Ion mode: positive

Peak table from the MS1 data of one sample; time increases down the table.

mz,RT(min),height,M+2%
738.214,4.06,4.3e4,-
593.976,4.06,4.1e4,-
739.449,4.06,4.0e4,-
595.962,4.06,3.7e4,-
596.363,4.06,3.7e4,-
739.204,4.06,2.6e4,-
737.958,4.06,2.5e4,-
594.574,4.06,2.4e4,-
591.764,4.06,1.7e4,-
977.935,4.06,1.7e4,-
979.591,4.06,1.6e4,-
739.951,4.06,1.5e4,-
740.442,4.06,1.5e4,-
596.942,4.06,1.4e4,-
596.565,4.06,1.4e4,-
597.342,4.06,1.1e4,-
744.962,4.06,9.6e3,-
585.967,4.06,8.9e3,-
616.366,4.06,8.1e3,-
981.572,4.06,7.9e3,-
733.952,4.06,7.5e3,-
596.742,4.06,7.1e3,-
981.906,4.06,5.8e3,-
498.809,4.06,5.5e3,-
498.982,4.06,5.4e3,-
750.460,4.06,4.2e4,-
604.374,4.06,3.7e4,-
604.767,4.06,3.6e4,-
750.709,4.06,3.1e4,-
748.970,4.06,2.7e4,-
599.574,4.06,2.1e4,-
749.723,4.06,2.1e4,-
751.700,4.06,2.0e4,-
992.609,4.06,1.9e4,-
600.566,4.06,1.8e4,-
750.957,4.06,1.7e4,-
994.263,4.06,1.7e4,-
507.143,4.06,1.3e4,-
600.364,4.06,1.3e4,-
606.146,4.06,1.2e4,-
599.371,4.06,1.1e4,-
506.313,4.06,9.7e3,-
996.240,4.06,9.4e3,-
503.309,4.06,9.1e3,-
995.924,4.06,7.7e3,-
752.204,4.06,7.6e3,-
601.344,4.06,7.3e3,-
592.962,4.06,7.3e3,-
752.928,4.06,7.2e3,-
507.305,4.06,7.2e3,-
996.588,4.06,6.8e3,-
605.546,4.06,6.6e3,-
606.347,4.06,6.2e3,-
741.924,4.06,5.8e3,-
607.946,4.06,5.5e3,-
606.745,4.06,5.4e3,-
613.179,4.07,3.9e4,-
603.382,4.07,2.7e4,-
760.728,4.07,2.1e4,-
614.174,4.07,2.0e4,-
761.964,4.07,1.8e4,-
600.767,4.07,1.5e4,-
598.162,4.07,1.2e4,-
515.143,4.07,1.1e4,-
506.146,4.07,1.1e4,-
515.310,4.07,1.0e4,-
617.753,4.07,8.8e3,-
607.364,4.07,8.0e3,-
508.138,4.07,7.7e3,-
615.151,4.07,7.1e3,-
615.552,4.07,7.0e3,-
757.206,4.07,5.9e3,-
602.343,4.07,5.6e3,-
761.465,4.07,4.4e4,-
613.574,4.07,4.1e4,-
613.972,4.07,4.1e4,-
612.187,4.07,3.4e4,-
759.975,4.07,2.9e4,-
761.216,4.07,2.7e4,-
608.380,4.07,2.5e4,-
609.374,4.07,2.4e4,-
762.701,4.07,1.9e4,-
609.574,4.07,1.6e4,-
612.387,4.07,1.5e4,-
513.651,4.07,1.5e4,-
480.277,4.07,1.5e4,-
518.149,4.07,1.3e4,-
510.648,4.07,1.0e4,-
517.982,4.07,9.2e3,-
763.208,4.07,8.2e3,-
614.350,4.07,7.1e3,-
610.147,4.07,5.8e3,-
772.471,4.08,4.7e4,-
622.379,4.08,4.1e4,-
621.985,4.08,4.0e4,-
620.996,4.08,3.7e4,-
772.222,4.08,3.1e4,-
770.981,4.08,3.0e4,-
617.186,4.08,2.6e4,-
521.816,4.08,2.5e4,-
520.992,4.08,2.4e4,-
773.714,4.08,2.2e4,-
618.175,4.08,2.1e4,-
772.974,4.08,2.1e4,-
520.824,4.08,2.0e4,-
521.656,4.08,1.9e4,-
623.571,4.08,1.9e4,-
618.377,4.08,1.7e4,-
522.650,4.08,1.6e4,-
773.462,4.08,1.5e4,-
623.354,4.08,1.4e4,-
622.181,4.08,1.3e4,-
538.274,4.08,1.2e4,-
522.154,4.08,1.2e4,-
518.982,4.08,1.0e4,-
522.481,4.08,1.0e4,-
519.145,4.08,9.7e3,-
626.557,4.08,8.3e3,-
517.499,4.08,7.8e3,-
774.947,4.08,7.8e3,-
618.953,4.08,7.2e3,-
627.556,4.08,6.9e3,-
630.791,4.08,4.7e4,-
631.584,4.08,4.5e4,-
629.801,4.08,4.3e4,-
631.181,4.08,4.1e4,-
783.229,4.08,3.5e4,-
529.159,4.08,3.5e4,-
528.332,4.08,3.1e4,-
528.160,4.08,2.9e4,-
781.984,4.08,2.9e4,-
528.988,4.08,2.7e4,-
631.785,4.08,2.4e4,-
625.991,4.08,2.3e4,-
626.984,4.08,2.3e4,-
629.997,4.08,2.2e4,-
783.979,4.08,2.1e4,-
527.506,4.08,2.0e4,-
530.151,4.08,1.9e4,-
529.981,4.08,1.9e4,-
524.667,4.08,1.4e4,-
632.577,4.08,1.3e4,-
630.991,4.08,1.2e4,-
785.220,4.08,1.1e4,-
524.503,4.08,1.0e4,-
766.975,4.08,8.1e3,-
634.362,4.08,7.9e3,-
520.003,4.08,7.7e3,-
524.831,4.08,7.1e3,-
639.597,4.09,4.2e4,-
638.604,4.09,3.8e4,-
792.993,4.09,3.1e4,-
634.795,4.09,2.6e4,-
532.831,4.09,2.4e4,-
635.788,4.09,2.2e4,-
537.322,4.09,2.1e4,-
532.659,4.09,2.0e4,-
525.493,4.09,1.9e4,-
536.830,4.09,1.7e4,-
533.654,4.09,1.7e4,-
635.991,4.09,1.5e4,-
639.795,4.09,1.5e4,-
527.672,4.09,1.5e4,-
525.322,4.09,1.5e4,-
526.321,4.09,1.4e4,-
536.159,4.09,1.4e4,-
615.774,4.09,1.3e4,-
632.177,4.09,1.3e4,-
533.158,4.09,1.3e4,-
534.677,4.09,1.3e4,-
644.170,4.09,1.1e4,-
642.571,4.09,1.1e4,-
633.361,4.09,9.5e3,-
636.361,4.09,6.8e3,-
639.988,4.09,4.6e4,-
536.498,4.09,4.4e4,-
540.163,4.09,3.5e4,-
535.500,4.09,3.5e4,-
794.230,4.09,3.1e4,-
536.326,4.09,3.1e4,-
535.011,4.09,2.7e4,-
795.724,4.09,2.6e4,-
640.590,4.09,2.6e4,-
536.009,4.09,2.5e4,-
794.984,4.09,2.2e4,-
537.154,4.09,2.2e4,-
641.183,4.09,2.2e4,-
647.610,4.09,2.0e4,-
795.968,4.09,1.9e4,-
640.969,4.09,1.8e4,-
540.334,4.09,1.7e4,-
532.007,4.09,1.6e4,-
648.602,4.09,1.5e4,-
641.368,4.09,1.4e4,-
798.206,4.09,1.1e4,-
520.648,4.09,9.0e3,-
787.201,4.09,8.6e3,-
542.840,4.10,3.7e4,-
542.181,4.10,3.5e4,-
544.660,4.10,3.5e4,-
